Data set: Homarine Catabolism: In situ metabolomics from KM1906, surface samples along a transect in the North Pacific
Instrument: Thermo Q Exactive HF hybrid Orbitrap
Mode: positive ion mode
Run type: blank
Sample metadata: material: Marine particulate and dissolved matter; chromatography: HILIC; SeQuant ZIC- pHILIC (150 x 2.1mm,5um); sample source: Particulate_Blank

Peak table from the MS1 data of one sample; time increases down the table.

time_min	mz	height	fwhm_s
9.20	213.094	3.5e4	11
9.20	121.040	3.0e4	27
9.21	382.000	6.9e4	34
9.21	216.095	4.0e4	33
9.21	577.031	3.8e4	16
9.21	758.016	3.5e4	38
9.21	438.998	2.6e4	10
9.21	173.992	2.6e4	13
9.23	142.080	5.6e4	10
9.23	738.038	3.0e4	26
9.24	391.961	5.9e4	36
9.24	736.041	4.3e4	22
9.24	228.233	4.1e4	6
9.26	95.050	5.8e4	13
9.26	160.018	3.0e4	63
9.26	229.199	2.6e4	16
9.27	60.058	9.8e4	75
9.27	574.036	4.6e4	23
9.29	734.044	5.3e4	16
9.30	576.033	4.9e4	22
9.30	151.097	2.8e4	14
9.30	73.035	2.6e4	10
9.32	83.537	3.3e4	27
9.32	125.096	2.5e4	13
9.33	236.113	4.5e4	35
9.33	204.054	4.3e4	83
9.33	288.290	2.9e4	29
9.33	290.931	2.8e4	15
9.35	314.983	4.1e4	43
9.35	680.481	2.6e4	5
9.36	737.040	3.8e4	30
9.36	555.556	3.5e4	6
9.36	506.010	2.5e4	16
9.38	153.984	7.9e4	26
9.38	187.144	3.6e4	16
9.38	198.997	2.8e4	5
9.38	341.009	2.7e4	25
9.39	270.148	2.8e4	23
9.41	725.050	2.5e4	5
9.42	97.017	4.9e4	69
9.42	83.537	2.9e4	10
9.42	66.035	2.6e4	4
9.45	312.987	4.9e4	61
9.45	213.094	4.6e4	15
9.45	199.054	2.8e4	7
9.47	96.056	5.9e4	7
9.47	123.056	4.9e4	13
9.47	158.981	4.3e4	5
9.47	234.041	3.8e4	12
9.47	136.062	2.5e4	5
9.48	119.069	1.4e5	55
9.48	142.080	7.8e4	4
9.48	124.100	6.7e4	8
9.48	96.045	6.6e4	17
9.48	120.056	5.1e4	6
9.48	110.060	2.5e4	9
9.50	159.031	4.1e4	40
9.50	122.097	4.0e4	79
9.50	328.204	3.8e4	21
9.50	93.045	2.7e4	5
9.50	85.133	2.6e4	9
9.51	212.074	8.0e4	6
9.51	226.053	4.8e4	65
9.51	227.261	4.2e4	70
9.51	135.102	3.3e4	133
9.53	95.050	7.0e4	7
9.53	198.185	3.4e4	7
9.53	737.571	2.6e4	4
9.54	157.939	3.9e4	61
9.54	159.936	3.9e4	22
9.56	327.201	1.1e5	26
9.56	716.562	4.8e4	5
9.56	288.934	3.0e4	11
9.57	186.186	3.0e4	13
9.59	160.181	3.1e4	25
9.61	819.072	2.7e4	12
9.62	132.102	1.2e5	23
9.62	504.048	4.4e4	7
9.62	742.563	3.4e4	5
9.62	291.039	2.7e4	8
9.62	229.072	2.6e4	6
9.64	368.425	4.3e4	15
9.64	111.056	3.4e4	40
9.64	725.050	2.9e4	10
9.64	221.957	2.7e4	11
9.64	209.987	2.5e4	17
9.65	294.885	4.1e4	16
9.67	60.058	1.1e5	41
9.67	875.073	5.1e4	5
9.67	741.565	5.0e4	12
9.67	117.991	4.0e4	50
9.67	136.076	3.7e4	8
9.67	219.048	3.3e4	31
9.67	70.041	3.3e4	8
9.67	112.087	2.9e4	5
9.68	142.004	3.4e4	49
9.68	762.026	3.4e4	7
9.68	80.949	3.1e4	65
9.70	657.067	3.3e4	18
9.70	454.042	2.8e4	9
9.71	191.111	4.3e4	18
9.71	341.009	3.7e4	19
9.71	84.056	2.5e4	6
9.73	196.067	2.8e4	5
9.74	122.097	3.9e4	8
9.74	83.015	3.1e4	11
9.74	142.010	3.1e4	12
9.74	109.102	2.9e4	8
9.74	241.059	2.7e4	6
9.76	722.017	1.1e5	37
9.76	95.050	8.7e4	17
9.76	714.029	7.9e4	38
9.76	170.027	5.6e4	20
9.76	607.561	5.0e4	6
9.76	83.537	4.7e4	7
9.76	269.977	4.2e4	36
9.76	606.562	3.9e4	6
9.76	181.999	3.3e4	8
9.76	821.071	3.2e4	11
9.76	603.018	2.7e4	8
9.77	343.006	7.0e4	62
9.77	105.045	5.6e4	8
9.77	390.054	5.1e4	15
9.77	227.257	4.9e4	21
9.77	101.108	4.4e4	18
9.77	819.074	3.9e4	11
9.77	346.039	3.3e4	10
9.79	151.062	1.4e5	15
9.79	129.102	3.0e4	12
9.79	85.077	2.8e4	9
9.80	184.968	3.6e4	26
9.80	144.139	2.9e4	6
9.82	145.001	4.5e4	46
9.82	200.044	4.4e4	40
9.82	130.980	4.0e4	15
9.82	359.508	3.4e4	7
9.82	144.004	3.3e4	40
9.82	140.144	3.1e4	29
9.83	601.020	4.8e4	13
9.83	64.017	4.2e4	32
9.83	294.885	4.1e4	14
9.83	451.045	3.6e4	12
9.83	125.091	3.4e4	5
9.83	200.002	3.4e4	6
9.85	173.992	4.1e4	24
9.85	502.016	3.1e4	7
9.86	217.089	5.3e4	133
9.86	270.148	3.6e4	23
9.86	83.038	3.4e4	7
9.86	343.296	3.1e4	5
9.88	345.003	5.8e4	45
9.88	200.962	5.6e4	55
9.88	136.051	5.5e4	15
9.88	605.563	5.3e4	13
9.88	233.112	4.0e4	32
9.88	137.043	3.7e4	11
9.88	168.961	3.2e4	9
9.89	761.028	5.0e4	11
9.91	162.113	7.1e4	15
9.91	104.107	3.1e4	15
9.91	420.052	2.9e4	9
9.92	720.020	1.4e5	91
9.92	738.570	9.6e4	12
9.92	245.096	6.3e4	61
9.92	314.544	6.2e4	27
9.92	151.097	3.3e4	9
9.92	99.056	2.7e4	5
9.94	286.045	4.4e4	22
9.94	763.023	4.3e4	8
9.94	504.013	4.2e4	48
9.94	135.102	3.6e4	13
9.94	288.041	3.0e4	12
9.95	129.066	5.0e4	13
9.95	124.000	3.0e4	10
9.95	190.050	2.9e4	8
9.97	95.049	7.3e4	4
9.97	396.045	4.7e4	9
9.97	529.554	3.5e4	19
9.97	142.123	3.3e4	8
9.98	88.064	1.1e5	23
9.98	556.554	6.0e4	10
9.98	663.059	5.7e4	32
9.98	368.546	5.0e4	7
9.98	199.181	3.8e4	36
9.98	209.987	3.0e4	13
10.00	165.133	1.3e5	32
10.00	419.052	6.0e4	10
10.00	185.031	4.7e4	20
10.00	309.041	4.3e4	16
10.00	122.097	4.0e4	10
10.01	146.118	5.5e4	10
10.03	685.568	5.1e4	6
10.03	454.042	4.1e4	14
10.03	293.924	3.8e4	48
10.04	95.050	7.9e4	10
10.04	227.257	6.1e4	22
10.04	291.038	4.9e4	28
10.04	399.042	4.8e4	30
10.04	608.559	4.3e4	14
10.04	213.094	3.8e4	22
